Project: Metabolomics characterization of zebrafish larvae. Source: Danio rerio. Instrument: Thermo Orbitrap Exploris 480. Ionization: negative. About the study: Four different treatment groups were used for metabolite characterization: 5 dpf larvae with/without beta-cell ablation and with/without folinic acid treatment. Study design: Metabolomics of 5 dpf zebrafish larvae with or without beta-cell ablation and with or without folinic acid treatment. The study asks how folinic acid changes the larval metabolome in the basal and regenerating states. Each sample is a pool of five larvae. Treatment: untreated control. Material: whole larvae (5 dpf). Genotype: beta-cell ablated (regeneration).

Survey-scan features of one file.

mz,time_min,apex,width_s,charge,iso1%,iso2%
153.004,3.84,5.9e4,15,-,-,-
504.309,3.84,5.7e4,4,-,-,-
286.003,3.85,1.5e5,9,-,-,-
222.089,3.85,1.2e5,20,-,-,-
95.014,3.85,1.2e5,4,-,-,-
659.057,3.85,9.2e4,18,1,49,54
810.500,3.85,8.3e4,23,-,-,-
79.030,3.86,3.2e5,9,-,-,-
174.861,3.88,1.2e5,26,-,-,-
221.081,3.89,1.4e5,27,-,-,-
300.040,3.89,1.0e5,11,-,-,-
343.072,3.89,9.1e4,11,1,34,-
476.278,3.89,6.8e4,13,-,-,-
492.310,3.89,6.3e4,5,-,-,-
124.991,3.90,5.5e5,3,-,-,-
178.859,3.90,1.4e5,25,-,-,-
183.056,3.90,1.2e5,20,-,-,-
176.859,3.90,9.9e4,25,-,-,-
478.294,3.91,4.6e5,10,1,27,-
88.004,3.91,3.8e5,12,-,-,-
516.323,3.91,1.1e5,9,-,-,-
100.934,3.91,7.6e4,5,-,-,-
291.018,3.92,9.5e4,12,-,-,-
87.020,3.92,6.7e4,16,-,-,-
241.012,3.92,6.1e4,23,-,-,-
376.080,3.93,6.1e5,29,1,16,-
193.035,3.93,4.1e5,3,-,-,-
332.045,3.93,2.8e5,11,-,-,-
201.004,3.93,2.7e5,35,-,-,-
177.860,3.93,1.6e5,22,-,-,-
232.048,3.93,1.5e5,22,-,-,-
115.004,3.93,1.3e5,14,-,-,-
236.981,3.93,1.1e5,5,-,-,-
286.912,3.93,1.1e5,12,-,-,-
145.014,3.93,1.1e5,31,-,-,-
342.110,3.93,9.9e4,56,-,-,-
329.055,3.93,8.8e4,5,-,-,-
252.105,3.93,7.9e4,13,-,-,-
208.061,3.93,6.3e4,28,-,-,-
538.268,3.93,6.2e4,6,-,-,-
344.907,3.93,6.2e4,27,-,-,-
182.857,3.93,6.1e4,25,-,-,-
108.902,3.93,5.7e4,29,-,-,-
302.034,3.93,5.7e4,8,-,-,-
152.002,3.94,2.6e5,12,-,-,-
223.001,3.94,1.8e5,37,-,-,-
199.011,3.94,1.6e5,14,-,-,-
183.016,3.94,1.3e5,12,-,-,-
205.035,3.94,8.4e4,9,-,-,-
215.033,3.94,5.9e4,32,-,-,-
79.030,3.95,3.8e5,5,-,-,-
260.051,3.95,1.8e5,29,-,-,-
116.024,3.95,1.7e5,17,-,-,-
251.081,3.95,1.0e5,18,-,-,-
158.871,3.95,5.7e4,4,-,-,-
508.341,3.97,2.2e5,7,1,28,-
809.495,3.97,2.1e5,22,-,-,-
466.294,3.97,1.8e5,7,1,33,-
494.325,3.97,1.7e5,7,1,24,-
192.067,3.97,1.2e5,19,-,-,-
461.113,3.97,7.6e4,15,-,-,-
438.104,3.97,6.7e4,8,-,-,-
371.105,3.97,6.6e4,5,-,-,-
356.099,3.98,2.7e5,25,1,19,-
141.019,3.98,2.4e5,7,-,-,-
210.044,3.98,2.4e5,11,-,-,-
277.096,3.98,2.2e5,21,1,15,50
441.081,3.98,1.7e5,10,1,23,34
180.067,3.98,1.3e5,35,-,-,-
203.056,3.98,1.3e5,14,-,-,-
210.077,3.98,7.3e4,15,-,-,-
208.098,3.98,6.0e4,7,-,-,-
137.036,3.99,5.0e5,14,1,10,-
186.114,3.99,4.0e5,20,-,-,-
257.025,3.99,1.3e5,33,-,-,-
373.078,3.99,1.1e5,16,-,-,-
112.999,3.99,9.7e4,16,-,-,-
475.172,3.99,6.3e4,5,-,-,-
341.051,3.99,5.9e4,9,-,-,-
111.020,4.00,2.4e5,20,-,-,-
155.866,4.00,1.5e5,11,-,-,-
168.037,4.02,7.5e4,18,-,-,-
166.103,4.03,6.1e5,16,-,-,-
154.026,4.03,3.5e5,14,-,-,-
893.545,4.03,2.6e5,14,1,62,28
153.869,4.03,2.3e5,10,-,-,-
896.544,4.03,1.3e5,11,1,49,29
829.607,4.03,9.0e4,23,-,-,-
470.130,4.03,7.2e4,12,-,-,-
165.099,4.03,6.5e4,16,-,-,-
112.015,4.03,6.0e4,20,-,-,-
99.009,4.05,5.6e5,3,-,-,-
162.023,4.05,1.8e5,18,-,-,-
138.067,4.05,1.6e5,40,-,-,-
146.025,4.05,9.2e4,75,-,-,-
352.013,4.05,5.8e4,12,-,-,-
115.040,4.06,1.6e5,18,-,-,-
280.036,4.06,9.4e4,10,-,-,-
159.894,4.06,7.3e4,25,-,-,-
79.030,4.07,5.2e5,12,-,-,-
278.090,4.07,4.4e5,42,-,-,-
88.004,4.08,4.2e5,10,-,-,-
117.056,4.08,4.0e5,20,-,-,-
158.082,4.09,7.4e4,16,-,-,-
193.086,4.10,3.2e5,24,-,-,-
166.051,4.10,2.3e5,16,-,-,-
117.056,4.12,3.8e5,24,-,-,-
104.025,4.16,3.1e5,19,-,-,-
869.544,4.16,6.2e4,18,-,-,-
101.024,4.18,3.6e5,17,-,-,-
94.981,4.18,6.2e4,17,-,-,-
126.965,4.20,3.1e5,106,-,-,-
102.957,4.20,6.3e4,18,-,-,-
109.986,4.22,1.3e5,33,-,-,-
263.044,4.23,7.9e4,16,-,-,-
218.103,4.23,6.8e4,19,-,-,-
274.068,4.23,5.8e4,21,-,-,-
105.038,4.27,9.6e4,37,-,-,-
103.015,4.30,1.2e5,34,-,-,-
159.030,4.31,1.4e5,38,-,-,-
208.935,4.32,6.1e5,3,-,-,-
201.113,4.32,5.0e5,17,1,13,-
218.068,4.32,4.3e5,3,-,-,-
251.059,4.32,4.1e5,22,-,-,-
106.041,4.32,4.0e5,3,-,-,-
117.028,4.32,3.9e5,3,-,-,-
153.086,4.32,3.8e5,49,-,-,-
194.906,4.32,3.6e5,3,-,-,-
232.925,4.32,3.6e5,3,-,-,-
109.041,4.32,3.6e5,5,-,-,-
256.988,4.32,3.5e5,3,-,-,-
141.019,4.32,3.4e5,3,-,-,-
193.035,4.32,3.3e5,3,-,-,-
165.041,4.32,3.3e5,6,-,-,-
248.973,4.32,2.8e5,25,-,-,-
234.080,4.32,2.8e5,35,-,-,-
201.040,4.32,2.5e5,25,-,-,-
197.003,4.32,2.5e5,3,-,-,-
286.912,4.32,2.4e5,4,-,-,-
219.051,4.32,2.4e5,26,-,-,-
134.047,4.32,2.3e5,3,-,-,-
218.963,4.32,2.3e5,3,-,-,-
201.027,4.32,2.1e5,5,-,-,-
243.034,4.32,2.0e5,10,-,-,-
210.932,4.32,1.9e5,3,-,-,-
145.014,4.32,1.7e5,3,-,-,-
237.017,4.32,1.4e5,16,-,-,-
196.994,4.32,1.4e5,5,-,-,-
313.079,4.32,1.4e5,5,-,-,-
149.994,4.32,1.4e5,3,-,-,-
244.046,4.32,1.4e5,5,-,-,-
95.014,4.32,1.3e5,3,-,-,-
277.086,4.32,1.3e5,28,-,-,-
165.023,4.32,1.2e5,22,-,-,-
248.060,4.32,1.1e5,16,-,-,-
173.957,4.32,1.1e5,4,-,-,-
239.060,4.32,1.1e5,8,-,-,-
260.041,4.32,1.1e5,3,-,-,-
171.030,4.32,1.1e5,27,-,-,-
115.015,4.32,1.1e5,3,-,-,-
124.002,4.32,1.0e5,35,-,-,-
162.893,4.32,1.0e5,54,-,-,-
259.112,4.32,9.8e4,31,-,-,-
158.021,4.32,9.5e4,3,-,-,-
100.961,4.32,9.5e4,3,-,-,-
131.010,4.32,9.3e4,3,-,-,-
137.986,4.32,9.2e4,23,-,-,-
122.976,4.32,9.1e4,5,-,-,-
187.061,4.32,8.4e4,9,-,-,-
297.244,4.32,7.8e4,11,-,-,-
161.046,4.32,7.5e4,71,-,-,-
188.952,4.32,7.4e4,22,-,-,-
282.252,4.32,7.2e4,14,-,-,-
236.953,4.32,6.8e4,3,-,-,-
213.017,4.32,6.7e4,22,-,-,-
201.077,4.32,6.5e4,32,-,-,-
247.046,4.32,6.4e4,16,-,-,-
159.066,4.32,6.3e4,17,-,-,-
162.041,4.32,6.2e4,11,-,-,-
135.971,4.32,6.2e4,5,-,-,-
287.036,4.32,6.1e4,16,-,-,-
294.056,4.32,6.0e4,5,-,-,-
259.130,4.32,5.9e4,31,-,-,-
405.104,4.32,5.7e4,7,-,-,-
255.028,4.33,4.2e5,32,-,-,-
238.913,4.34,7.7e4,18,-,-,-
294.067,4.35,1.2e5,3,-,-,-
104.025,4.36,4.3e5,70,1,7,-
266.015,4.36,7.2e4,12,-,-,-
270.040,4.40,6.6e5,12,1,11,32
116.929,4.40,5.5e5,47,-,-,-
235.060,4.40,3.4e5,19,-,-,-
352.043,4.40,1.8e5,22,-,-,-
357.080,4.40,1.3e5,26,-,-,-
174.964,4.40,9.2e4,19,-,-,-
298.042,4.40,8.2e4,12,-,-,-
269.212,4.40,5.8e4,31,-,-,-
469.134,4.41,5.9e5,10,1,24,-
297.059,4.41,4.7e5,9,-,-,-
420.098,4.41,3.1e5,12,1,24,-
